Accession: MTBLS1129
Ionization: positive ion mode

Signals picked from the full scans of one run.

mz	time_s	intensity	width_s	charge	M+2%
480.840	20	1.5e4	1	-	-
662.738	20	1.5e4	1	-	-
730.726	20	1.4e4	1	-	-
614.817	20	1.3e4	1	-	-
387.009	20	1.2e4	1	-	-
444.798	20	1.1e4	1	-	-
594.751	20	1.0e4	1	-	-
528.762	20	9.5e3	1	-	-
326.889	20	8.0e3	1	-	-
530.853	20	7.5e3	1	-	-
390.949	20	7.1e3	1	-	-
367.963	20	6.2e3	1	-	-
664.735	20	6.1e3	1	-	-
106.950	20	5.1e3	1	-	-
319.021	20	4.9e3	1	-	-
396.877	20	4.3e3	2	-	-
197.102	20	4.1e3	1	-	-
606.949	20	4.0e3	1	-	-
612.888	20	3.5e3	1	-	-
528.924	20	3.2e3	1	-	-
234.075	20	1.8e4	2	-	-
402.982	20	1.0e4	1	-	-
218.100	20	7.2e3	1	-	-
305.899	20	3.2e3	2	-	-
196.878	21	2.2e4	2	-	-
213.076	21	1.3e4	2	-	-
156.886	21	3.4e3	1	-	-
180.904	21	8.1e3	1	-	-
280.095	21	2.2e4	2	-	-
158.092	21	2.0e4	1	-	-
110.071	21	1.9e4	2	-	-
185.960	21	1.7e4	2	-	-
332.959	21	1.5e4	1	-	-
137.071	21	1.4e4	2	-	-
369.031	21	1.4e4	2	-	-
169.985	21	1.2e4	1	-	-
358.187	21	1.1e4	1	-	-
162.956	21	1.1e4	2	-	-
385.002	21	9.0e3	1	-	-
250.093	21	8.7e3	2	-	-
178.108	21	6.7e3	2	-	-
353.054	21	5.7e3	1	-	-
170.094	21	5.2e3	1	-	-
305.920	21	5.0e3	2	-	-
338.951	21	4.9e3	2	-	-
189.136	21	4.7e3	1	-	-
468.893	21	4.1e3	1	-	-
169.059	21	4.0e3	1	-	-
157.108	21	3.8e3	1	-	-
246.180	21	3.5e3	2	-	-
445.995	22	2.1e4	2	-	-
467.974	22	1.9e4	2	-	-
430.018	22	1.5e4	2	-	-
305.002	22	1.4e4	2	-	-
124.999	22	9.5e3	2	-	-
466.089	22	7.3e3	1	-	-
451.999	22	7.2e3	1	-	-
499.926	22	7.2e3	2	-	-
592.993	22	6.7e3	1	-	-
461.965	22	6.7e3	2	-	-
614.975	22	6.6e3	1	-	-
608.965	22	5.6e3	2	-	-
304.162	22	5.2e3	2	-	-
254.021	22	5.1e3	1	-	-
485.948	22	4.3e3	1	-	-
103.038	22	3.9e3	2	-	-
204.997	22	3.7e3	1	-	-
322.976	22	3.6e3	3	-	-
504.047	22	3.5e3	2	-	-
603.909	22	3.1e3	2	-	-
344.087	22	2.0e4	2	1	-
84.044	22	1.9e4	1	-	-
126.022	22	1.5e4	2	-	-
159.077	22	1.3e4	2	-	-
565.027	22	9.0e3	2	-	-
581.007	22	7.6e3	2	-	-
102.055	22	6.6e3	1	-	-
329.005	22	6.6e3	2	-	-
424.002	22	5.0e3	3	-	-
313.032	22	5.0e3	2	-	-
276.157	22	4.3e3	1	-	-
602.987	22	4.3e3	2	-	-
430.230	22	4.0e3	2	-	-
383.081	22	3.6e3	2	-	-
402.965	22	3.1e3	3	-	-
261.104	22	1.0e4	2	-	-
340.021	22	7.0e3	3	-	-
324.052	22	6.8e3	1	-	-
235.024	22	5.5e3	2	-	-
456.911	22	4.2e3	3	-	-
549.059	22	4.1e3	2	-	-
368.041	22	4.0e3	3	-	-
207.006	22	3.6e3	4	-	-
334.040	22	3.6e3	2	-	-
596.987	22	3.5e3	3	-	-
618.963	22	3.1e3	2	-	-
114.066	22	1.7e4	2	-	-
171.151	22	6.6e3	2	-	-
559.019	22	4.4e3	3	-	-
449.080	23	1.5e4	2	-	-
332.096	23	1.5e4	2	-	-
274.093	23	1.2e4	3	1	-
298.055	23	7.5e3	2	-	-
138.055	23	4.1e3	2	-	-
332.989	23	4.1e3	3	-	-
434.919	23	3.8e3	3	-	-
641.105	23	3.8e3	3	-	-
391.149	23	3.5e3	2	-	-
260.053	23	3.2e3	1	-	-
689.217	23	2.2e4	2	1	-
369.252	23	8.8e3	2	-	-
244.078	23	6.3e3	2	-	-
317.195	23	5.2e3	2	-	-
177.007	23	4.7e3	6	-	-
329.196	23	4.5e3	2	-	-
295.998	23	4.3e3	2	-	-
362.015	23	1.9e4	2	-	-
228.978	23	1.3e4	3	-	-
346.042	23	1.3e4	2	-	-
386.029	23	8.8e3	2	-	-
343.214	23	5.8e3	2	-	-
311.968	23	4.9e3	5	-	-
272.173	23	4.6e3	1	-	-
333.144	23	4.3e3	2	-	-
867.240	23	4.0e3	2	-	-
383.999	23	3.7e3	2	-	-
227.062	23	3.7e3	2	-	-
416.226	23	3.5e3	2	-	-
345.217	23	3.5e3	2	-	-
388.230	23	3.4e3	2	-	-
499.120	24	2.2e4	2	-	-
228.081	24	2.1e4	1	-	-
186.109	24	2.1e4	2	-	-
112.050	24	2.0e4	2	-	-
364.066	24	1.6e4	2	-	-
152.057	24	1.5e4	2	-	-
324.059	24	1.5e4	2	-	-
347.031	24	1.3e4	3	-	-
144.102	24	1.2e4	3	-	-
363.002	24	1.1e4	2	-	-
259.137	24	8.7e3	2	2	-
330.061	24	8.7e3	2	-	-
360.225	24	8.5e3	2	-	-
361.186	24	8.2e3	2	-	-
370.054	24	8.0e3	2	-	-
139.086	24	7.8e3	1	-	-
187.110	24	7.6e3	2	-	-
137.046	24	7.5e3	1	-	-
314.083	24	7.2e3	2	-	-
125.070	24	7.2e3	2	-	-
371.109	24	6.7e3	2	-	-
537.075	24	6.5e3	1	-	-
277.103	24	6.3e3	1	-	-
402.021	24	6.2e3	2	-	-
245.115	24	6.0e3	2	-	-
390.082	24	5.9e3	3	-	-
238.039	24	5.0e3	2	-	-
334.123	24	4.9e3	1	-	-
461.274	24	4.9e3	1	-	-
385.133	24	4.7e3	2	-	-
194.049	24	4.7e3	2	-	-
325.047	24	4.4e3	2	-	-
387.015	24	4.3e3	2	-	-
373.219	24	4.1e3	1	-	-
282.119	24	3.9e3	1	-	-
384.984	24	3.9e3	2	-	-
173.092	24	3.5e3	2	-	-
202.144	24	3.4e3	1	-	-
331.208	24	3.2e3	2	-	-
603.302	24	3.2e3	1	-	-
430.239	24	3.1e3	2	-	-
521.103	24	3.0e3	2	-	-
172.134	24	1.6e4	2	-	-
176.038	24	1.2e4	3	-	-
405.211	24	6.8e3	2	-	-
192.160	24	6.2e3	2	-	-
396.964	24	5.8e3	4	-	-
179.991	24	3.9e3	9	-	-
306.133	24	3.9e3	2	-	-
407.240	24	9.6e3	1	-	-
275.936	24	4.7e3	6	-	-
192.032	24	3.3e3	2	-	-
136.932	25	2.0e4	8	-	-
204.997	25	7.8e3	7	-	-
193.931	25	7.2e3	8	1	-
207.986	25	3.4e3	8	-	-
270.952	25	7.6e3	6	-	-
161.980	25	6.4e3	8	-	-
202.038	25	3.6e3	3	-	-
218.983	26	1.0e4	6	-	-
296.066	26	3.6e3	4	-	-
218.151	26	3.7e3	11	-	-
236.073	26	9.4e3	9	-	-
229.155	27	3.7e3	5	-	-
203.150	27	9.4e3	5	-	-
223.965	27	4.0e3	6	-	-
195.969	27	2.0e4	10	-	-
236.995	28	3.4e3	4	-	-
172.977	28	4.3e3	5	-	-
232.013	29	9.4e3	3	-	-
